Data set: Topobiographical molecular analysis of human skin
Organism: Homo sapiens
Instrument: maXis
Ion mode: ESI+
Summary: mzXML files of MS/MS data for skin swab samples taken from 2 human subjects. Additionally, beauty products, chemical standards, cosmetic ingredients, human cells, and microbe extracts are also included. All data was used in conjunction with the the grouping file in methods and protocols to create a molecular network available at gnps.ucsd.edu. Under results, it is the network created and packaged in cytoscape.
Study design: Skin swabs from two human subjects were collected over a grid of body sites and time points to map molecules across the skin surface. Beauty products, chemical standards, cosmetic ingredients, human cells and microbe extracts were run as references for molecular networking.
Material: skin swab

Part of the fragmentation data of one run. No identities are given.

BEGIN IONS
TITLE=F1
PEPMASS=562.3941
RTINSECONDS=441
97.1007 33
99.0420 31
125.0592 32
133.0843 61
283.1783 30
283.2618 968
284.2659 240
311.2925 57
312.2980 31
553.8721 412
554.3772 216
554.8694 71
555.3796 43
555.8862 47
556.3503 154
556.8594 87
559.6989 30
562.3875 999
END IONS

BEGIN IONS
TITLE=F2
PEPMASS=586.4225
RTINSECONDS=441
133.0853 124
177.1123 59
283.2617 959
284.2656 229
285.2727 50
311.2940 155
568.4402 33
575.8834 31
577.9026 135
578.4060 78
578.9008 53
580.3734 58
581.3802 44
583.0432 46
584.4010 104
584.4727 217
584.7198 61
586.4164 999
END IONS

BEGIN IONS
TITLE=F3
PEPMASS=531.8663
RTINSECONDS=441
221.1426 40
283.2612 999
284.2652 253
415.3441 40
518.6537 34
523.3374 57
528.8214 34
531.8602 272
END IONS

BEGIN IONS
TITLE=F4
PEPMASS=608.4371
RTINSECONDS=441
133.0849 98
177.1118 54
221.1444 65
283.2624 999
284.2655 271
311.2936 136
312.2951 87
588.6980 56
599.9203 88
600.4206 181
601.0486 67
601.4269 60
605.0442 59
605.3635 65
605.7043 84
606.4164 110
606.6965 81
608.4291 890
END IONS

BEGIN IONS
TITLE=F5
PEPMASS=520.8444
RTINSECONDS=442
133.0851 50
283.2621 999
284.2644 268
509.8473 199
510.3474 134
510.8490 35
512.3237 219
512.8283 124
518.3600 286
518.8611 207
520.8374 463
END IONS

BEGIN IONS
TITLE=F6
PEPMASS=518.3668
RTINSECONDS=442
133.0845 36
283.2622 999
284.2654 230
509.8480 284
510.3471 197
510.8515 81
512.3261 208
512.8236 134
513.3307 52
518.3605 466
END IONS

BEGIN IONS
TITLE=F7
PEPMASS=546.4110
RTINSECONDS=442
133.0844 55
177.1127 57
199.1229 45
221.1434 41
254.1499 58
263.1495 47
283.2627 999
284.2653 378
311.2915 77
331.1745 48
372.2625 41
392.1892 54
534.3370 50
534.8413 58
542.8176 48
542.8483 47
543.3564 44
543.8757 41
END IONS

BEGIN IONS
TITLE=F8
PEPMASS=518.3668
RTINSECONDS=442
133.0849 51
283.2626 999
284.2659 198
509.8479 441
510.3478 210
510.8505 71
512.3270 227
512.8262 108
513.3281 42
518.3607 531
END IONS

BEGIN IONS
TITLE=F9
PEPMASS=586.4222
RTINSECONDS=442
133.0852 108
283.2623 999
284.2645 221
285.2707 51
311.2931 192
312.2941 78
577.9015 210
578.4062 165
578.9129 46
580.3774 64
580.8882 53
581.7300 50
582.0212 42
583.0449 57
584.3914 76
584.4750 105
584.8987 56
586.4157 885
END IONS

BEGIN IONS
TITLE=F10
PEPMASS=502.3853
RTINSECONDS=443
95.0836 33
111.0428 41
133.0858 168
141.0090 34
155.0679 87
164.1074 30
177.1113 63
195.1256 30
199.0988 33
239.2355 47
265.1642 52
283.2115 32
283.2619 999
284.2651 191
285.1642 32
393.1953 39
499.3068 53
500.2511 34
END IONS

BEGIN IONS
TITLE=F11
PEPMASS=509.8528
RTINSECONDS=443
210.1829 79
240.2380 54
283.2620 999
284.2607 224
285.1555 47
285.2693 63
390.7358 58
403.2766 49
423.3293 49
429.2890 56
478.2600 49
481.8058 47
506.3438 49
507.2823 72
507.3129 117
507.7950 85
508.2852 52
509.8464 195
END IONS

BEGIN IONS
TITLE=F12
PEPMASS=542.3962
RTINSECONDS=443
133.0841 32
177.1109 35
283.2623 999
284.2646 207
533.8753 268
534.3776 129
534.8777 82
536.3528 79
536.8508 30
540.4404 38
542.3889 824
END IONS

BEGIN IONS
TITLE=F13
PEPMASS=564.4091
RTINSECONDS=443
133.0851 64
177.1098 51
283.2623 999
284.2653 193
311.2934 37
555.8878 203
556.3901 123
556.8918 63
558.3664 62
562.3810 45
END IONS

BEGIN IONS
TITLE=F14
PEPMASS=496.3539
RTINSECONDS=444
129.0515 57
239.2306 76
283.1781 53
283.2623 999
284.2639 357
285.2677 72
413.3223 640
414.3257 262
479.3910 124
480.3996 75
487.8339 323
488.3356 193
488.8344 98
490.3111 454
490.8173 116
491.3155 61
493.2793 86
496.3469 378
END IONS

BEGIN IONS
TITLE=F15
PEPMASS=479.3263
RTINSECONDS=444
125.0582 101
133.0878 65
239.2360 62
241.1364 101
263.1469 67
283.2611 999
284.2652 368
305.1533 67
329.3147 68
435.3745 68
468.2968 225
468.8020 242
469.3031 159
469.8006 61
476.2849 115
476.8106 186
477.3173 207
477.8032 84
END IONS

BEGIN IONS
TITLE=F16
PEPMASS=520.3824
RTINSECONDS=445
133.0856 77
283.2625 999
284.2652 193
511.8612 190
512.3641 71
512.8664 51
514.3416 81
514.8420 45
520.3751 335
END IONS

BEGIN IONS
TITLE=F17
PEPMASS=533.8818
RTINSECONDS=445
169.0494 37
177.1087 55
283.2614 999
284.2654 245
285.2675 55
397.1894 39
522.3241 63
522.8257 63
523.3298 54
525.3534 56
525.8623 63
525.9932 37
530.8364 141
531.2259 37
531.3367 98
531.8341 39
532.3112 47
533.8756 245
END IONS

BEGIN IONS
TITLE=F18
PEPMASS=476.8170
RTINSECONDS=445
189.0417 63
233.0660 58
283.2619 999
284.2654 241
285.2696 85
323.1241 58
338.2098 65
346.7160 156
390.7846 75
443.3007 58
465.8172 213
466.3199 171
466.8272 103
468.2997 487
468.8036 213
474.3307 266
474.8376 171
474.8745 70
END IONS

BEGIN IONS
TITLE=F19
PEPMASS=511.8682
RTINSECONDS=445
133.0879 49
239.2327 44
243.1492 34
283.2625 999
284.2653 239
285.2653 49
455.2983 32
511.8628 206
END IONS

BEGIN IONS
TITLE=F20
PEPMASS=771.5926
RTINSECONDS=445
115.1113 494
117.0874 110
173.1520 999
174.1549 124
175.1291 131
177.1112 91
231.1950 653
232.1969 185
233.1747 112
249.2023 84
289.2397 225
291.2193 112
311.2949 360
312.2964 117
347.2797 222
367.2676 87
767.0321 82
771.5869 98
END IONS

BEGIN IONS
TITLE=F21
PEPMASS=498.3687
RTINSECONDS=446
133.0871 41
210.1113 31
283.2625 999
284.2659 194
285.2656 32
481.3344 31
489.8511 252
490.3524 169
490.8516 56
492.3274 268
492.8299 96
498.3636 321
END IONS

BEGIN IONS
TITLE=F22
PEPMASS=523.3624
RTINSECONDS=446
133.0843 64
239.2358 35
283.2627 999
284.2661 315
295.6931 32
511.8609 117
512.3637 199
512.8668 70
514.3395 223
514.8417 84
515.3416 32
520.3757 299
520.8795 299
521.3770 162
END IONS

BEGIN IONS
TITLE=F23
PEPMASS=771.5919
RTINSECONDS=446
115.1103 371
117.0908 172
159.1363 89
173.1523 999
174.1573 145
175.1308 96
191.1618 72
231.1950 539
232.1962 86
233.1727 133
249.2155 66
289.2343 163
290.2378 101
291.2185 95
311.2883 107
347.2758 102
348.2798 71
767.9993 75
END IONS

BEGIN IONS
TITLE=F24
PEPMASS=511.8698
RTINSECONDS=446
177.1101 121
221.1424 41
283.2627 999
284.2641 185
287.1666 39
311.2923 39
327.1788 44
415.2725 57
500.3214 61
500.8159 48
501.3369 50
503.3569 50
508.8312 173
508.9597 47
509.3755 41
509.8250 47
510.2985 90
510.3605 44
END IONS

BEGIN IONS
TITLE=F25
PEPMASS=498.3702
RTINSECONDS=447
133.0845 40
283.2622 999
284.2661 136
489.8499 319
490.3516 137
490.8509 42
491.3572 35
492.3261 174
492.8284 78
493.3287 34
498.3633 332
END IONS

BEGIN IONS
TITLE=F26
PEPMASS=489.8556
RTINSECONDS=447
95.0839 55
125.0537 47
166.0128 41
194.9367 47
283.2630 999
284.2653 190
285.2670 81
289.2186 48
391.3482 48
413.3149 57
478.3293 50
478.8219 78
481.3233 64
481.8404 76
486.8066 66
487.2850 102
488.2804 71
489.8522 155
END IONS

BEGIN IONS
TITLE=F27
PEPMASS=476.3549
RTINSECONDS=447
283.2622 999
284.2670 209
285.2638 40
467.8361 270
468.3371 184
468.8429 30
470.3139 336
470.8158 126
476.3500 251
END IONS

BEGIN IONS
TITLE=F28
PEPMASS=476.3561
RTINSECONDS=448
239.2349 49
283.2621 999
284.2646 182
467.8368 238
468.3355 157
468.8374 73
470.3143 464
470.8162 245
471.3233 37
476.3517 244
END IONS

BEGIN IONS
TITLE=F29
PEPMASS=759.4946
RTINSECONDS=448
133.0833 21
233.0684 22
283.2656 42
284.2636 33
285.2698 19
311.2926 68
312.2952 38
503.2439 49
738.5208 24
739.5218 17
752.9962 62
753.5002 59
754.0096 23
754.4967 17
755.5284 37
755.9951 17
756.5422 50
759.4870 999
END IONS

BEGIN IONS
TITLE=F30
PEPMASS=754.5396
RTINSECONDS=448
109.1030 50
133.0831 33
177.1057 44
283.2619 999
284.2641 237
285.2686 51
287.1508 33
311.2952 227
312.2946 58
365.1365 49
366.0433 32
415.3434 41
737.5056 242
738.5074 100
739.5093 53
751.4283 36
751.9371 43
754.5312 857
END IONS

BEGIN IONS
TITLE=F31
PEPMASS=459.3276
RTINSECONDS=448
133.0873 61
188.1035 52
221.1360 61
239.2340 52
265.1640 49
283.2623 999
284.2647 292
285.2730 49
353.2213 73
373.2601 40
448.2999 129
448.8039 46
449.2999 73
456.2762 49
456.7806 44
456.8190 107
457.3482 467
457.8159 74
END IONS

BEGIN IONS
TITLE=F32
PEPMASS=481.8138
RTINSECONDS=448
120.1384 80
133.0830 111
232.1290 107
276.1626 101
283.2616 999
284.2639 386
329.2353 101
352.7167 90
400.2500 80
470.3175 339
470.8169 677
471.3108 168
471.8100 87
475.8540 121
478.8262 362
479.3235 496
479.8263 426
481.8089 302
END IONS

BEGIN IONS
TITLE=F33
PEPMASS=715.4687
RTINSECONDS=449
177.0929 83
283.2597 93
284.2667 68
311.2917 303
312.3018 58
357.2076 36
377.1824 51
459.2175 70
465.3346 41
492.6887 36
589.3532 36
696.6686 41
708.9830 68
709.4727 41
709.9854 39
711.4386 43
711.9486 95
715.4603 999
END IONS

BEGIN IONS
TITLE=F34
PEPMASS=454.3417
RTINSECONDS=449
133.0853 136
207.0546 97
239.2329 90
251.0339 63
254.1400 95
276.1691 63
283.2610 999
284.2654 284
413.1923 85
428.1036 63
435.3646 90
437.3193 83
445.8207 467
446.3229 192
448.2979 467
448.7968 195
449.3088 85
452.3902 73
END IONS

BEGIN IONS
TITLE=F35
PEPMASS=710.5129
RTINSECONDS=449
133.0816 114
143.1059 70
221.1393 75
227.1967 84
239.1419 75
243.1276 120
283.2614 999
284.2664 310
292.8509 78
311.2950 251
312.2959 145
365.1311 173
510.5483 75
529.2700 73
693.4729 589
694.4838 181
695.4816 109
708.9667 165
END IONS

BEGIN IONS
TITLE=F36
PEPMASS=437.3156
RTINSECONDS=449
106.0736 70
181.9233 64
218.0928 78
232.1258 64
239.2389 96
283.2612 999
283.3216 67
284.2660 221
285.2668 67
313.2650 64
327.2864 67
421.3471 93
426.2814 70
426.7828 102
434.2728 122
434.7664 145
434.8148 73
435.3703 78
END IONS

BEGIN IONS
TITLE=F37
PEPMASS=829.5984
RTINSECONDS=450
133.0844 80
177.1109 64
221.1376 71
265.1675 33
283.2619 999
284.2648 248
285.2719 42
309.1910 33
311.2936 68
415.3410 39
829.5901 236
END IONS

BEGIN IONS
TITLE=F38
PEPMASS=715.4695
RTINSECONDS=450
133.0879 107
139.0819 77
283.2607 93
309.2244 87
311.2950 463
312.2953 90
388.0262 93
619.4896 80
698.0863 97
700.9539 150
709.4703 180
709.9635 97
710.0005 80
710.4861 83
711.4415 123
712.4316 80
713.4744 113
715.4600 999
END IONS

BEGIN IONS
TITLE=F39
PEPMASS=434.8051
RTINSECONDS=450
109.0988 77
123.1158 84
149.0193 74
174.0698 77
174.8944 84
196.0796 70
210.1205 87
218.0969 97
283.2615 999
284.2621 329
295.6953 107
302.1818 74
351.2357 84
373.2445 77
417.3293 121
424.3121 84
426.2846 365
426.7841 154
END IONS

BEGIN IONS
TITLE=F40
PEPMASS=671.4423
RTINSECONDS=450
97.0633 61
141.1136 85
168.0993 58
190.1201 56
265.1669 58
274.1969 58
283.2617 56
284.2628 83
300.1840 56
309.1579 56
311.2906 119
322.1846 56
360.2012 61
404.9731 61
428.6674 63
654.3738 58
664.9405 76
671.4332 999
END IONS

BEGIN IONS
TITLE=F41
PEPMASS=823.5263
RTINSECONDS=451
117.0874 76
136.1270 51
150.1032 51
215.1227 47
221.1391 51
283.2571 96
323.0843 51
340.2563 55
354.9751 49
365.1472 47
507.2918 51
544.4805 47
788.4972 59
819.6234 76
820.0197 47
820.4714 49
820.6215 47
823.5153 999
END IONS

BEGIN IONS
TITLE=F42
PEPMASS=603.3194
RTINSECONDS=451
133.0868 57
141.0701 60
175.0915 74
177.1116 120
185.9977 63
265.0997 86
283.2620 123
294.0973 60
311.2904 66
334.1920 57
442.2708 60
483.3641 126
499.3568 112
523.3591 83
556.8438 74
600.4207 83
601.7395 57
603.3157 999
END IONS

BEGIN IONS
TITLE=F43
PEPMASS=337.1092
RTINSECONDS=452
147.0980 523
151.0987 999
303.2920 571
330.8639 523
END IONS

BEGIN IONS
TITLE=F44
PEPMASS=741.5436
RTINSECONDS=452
133.0853 91
177.1105 92
221.1373 33
283.2618 999
284.2654 260
291.2131 34
311.2915 57
415.3432 35
501.3730 31
741.5345 174
END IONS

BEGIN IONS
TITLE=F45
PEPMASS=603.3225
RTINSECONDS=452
133.0869 388
142.9359 925
163.9671 425
177.1134 629
193.0507 462
195.0642 370
199.0944 444
240.0927 388
243.1150 425
284.2559 370
348.2461 425
483.3642 999
523.4150 629
524.4378 425
525.4163 388
528.3599 407
574.3521 425
597.8928 425
END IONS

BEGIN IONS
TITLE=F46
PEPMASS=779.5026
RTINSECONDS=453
133.0868 431
283.2636 999
311.2883 607
312.2895 470
325.8777 470
345.2030 490
467.1029 431
512.2880 451
581.4159 587
584.0940 490
588.8510 451
659.4753 764
660.9555 568
693.9683 470
697.5605 431
748.8427 431
776.5844 822
777.4578 666
END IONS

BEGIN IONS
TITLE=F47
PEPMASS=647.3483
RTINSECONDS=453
133.0839 35
142.9388 30
177.1135 35
195.0569 34
239.0861 41
283.2549 32
311.2976 35
323.1990 27
337.1065 77
347.2467 41
371.2347 35
527.3859 161
528.3940 35
567.4441 36
600.3461 22
601.4458 27
645.4099 47
647.3414 999
END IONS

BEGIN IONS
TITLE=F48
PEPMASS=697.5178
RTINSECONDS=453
133.0852 90
177.1130 94
221.1312 51
283.2617 999
284.2645 208
285.2642 53
309.1920 65
311.2911 203
353.2100 52
389.3198 45
415.3388 52
502.3934 51
653.4762 44
687.4513 63
689.4457 46
695.4589 58
695.9617 84
697.5110 208
END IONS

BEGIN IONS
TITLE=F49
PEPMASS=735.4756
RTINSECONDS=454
133.0861 122
143.1107 103
151.1111 122
243.1494 111
254.1403 107
283.2633 122
311.2976 178
508.3452 103
616.4481 134
669.4015 111
725.0012 336
727.4782 154
731.5603 126
733.4504 130
733.5168 265
733.5851 111
733.8506 122
735.4684 999
END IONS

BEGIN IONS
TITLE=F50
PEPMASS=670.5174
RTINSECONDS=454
109.1002 32
283.2616 999
284.2668 251
545.3969 42
589.4281 124
590.4303 31
653.4830 203
654.4852 104
END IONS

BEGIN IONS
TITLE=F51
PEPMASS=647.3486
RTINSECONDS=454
117.0919 23
133.0801 21
142.9381 28
177.1119 24
239.0856 58
243.1213 22
285.2874 20
309.1278 33
311.2894 29
337.1040 53
479.3343 40
527.3921 174
528.3974 37
529.3969 33
543.3790 19
567.3995 20
567.4449 44
647.3416 999
END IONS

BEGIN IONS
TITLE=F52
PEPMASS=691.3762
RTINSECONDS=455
133.0840 89
177.1095 45
221.1408 32
229.2182 33
239.0822 60
265.1065 64
283.2661 42
311.2951 56
365.1424 41
391.2731 34
527.3937 33
571.4158 256
572.4177 94
681.4871 47
687.5483 46
689.4188 34
689.4825 71
691.3670 999
END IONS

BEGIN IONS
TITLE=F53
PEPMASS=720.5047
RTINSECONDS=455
177.0889 146
177.1137 238
210.1107 158
283.2601 207
311.2936 378
346.7323 158
354.8970 146
355.2079 171
365.1254 152
398.2479 146
439.2911 183
463.2621 165
652.1260 171
709.0115 256
716.5233 201
716.9398 152
718.0967 158
720.4958 999
END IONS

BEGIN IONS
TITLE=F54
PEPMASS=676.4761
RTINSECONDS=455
107.0856 37
155.0666 39
195.1533 40
199.1396 44
283.2672 133
311.2885 50
312.2955 45
337.0982 157
365.1339 173
391.3231 45
398.2202 42
419.2267 100
655.4885 44
667.4227 39
672.5212 55
672.6205 39
673.5168 84
676.4662 999
END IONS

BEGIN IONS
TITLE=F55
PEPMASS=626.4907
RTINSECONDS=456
283.2614 999
284.2657 235
285.2694 34
415.3368 30
545.4008 124
546.4014 108
547.3983 30
609.4556 220
610.4576 89
611.4604 49
626.4820 527
END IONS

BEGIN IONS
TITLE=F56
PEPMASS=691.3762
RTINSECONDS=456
142.9364 31
239.0851 46
243.1187 33
283.1137 39
283.2596 40
528.3904 32
571.4161 328
572.4197 106
588.4241 35
590.4327 32
611.4799 40
612.4758 37
680.9855 62
681.4778 41
683.4511 43
688.5485 48
689.4957 86
691.3677 999
END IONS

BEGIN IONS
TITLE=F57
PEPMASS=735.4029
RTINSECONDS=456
103.0750 29
115.1146 25
199.1453 26
283.2639 37
305.1720 31
309.2758 27
311.2929 31
347.2651 28
384.0188 26
384.2331 28
391.2758 28
510.8499 26
615.4426 250
616.4448 155
618.4564 30
634.4578 42
635.4540 39
735.3946 999
END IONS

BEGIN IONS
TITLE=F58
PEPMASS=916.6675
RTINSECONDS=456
149.1331 62
189.0827 64
215.9462 64
265.2573 67
283.2661 124
309.2764 848
310.2821 89
379.3384 62
453.9524 136
563.9673 72
677.9720 238
678.1337 64
683.7160 59
789.9885 154
790.9926 62
913.9100 59
914.6358 59
916.6545 999
END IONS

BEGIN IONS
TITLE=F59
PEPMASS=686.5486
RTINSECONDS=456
133.0859 233
177.1123 84
221.1346 82
303.2256 92
353.2198 92
435.3010 102
459.2796 107
571.4157 222
589.4266 999
590.4310 396
605.3975 138
628.4693 84
669.5109 235
670.5130 130
671.5360 84
680.9738 169
681.9840 130
686.5400 902
END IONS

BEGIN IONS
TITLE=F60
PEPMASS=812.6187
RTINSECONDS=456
95.0850 105
105.0382 109
111.1162 113
133.0848 151
229.0016 113
259.0863 97
323.2922 97
335.1929 97
340.6971 105
365.2337 113
366.8960 105
586.7841 97
639.4572 101
716.5524 332
717.5448 336
721.5016 197
795.5844 256
812.6078 999
END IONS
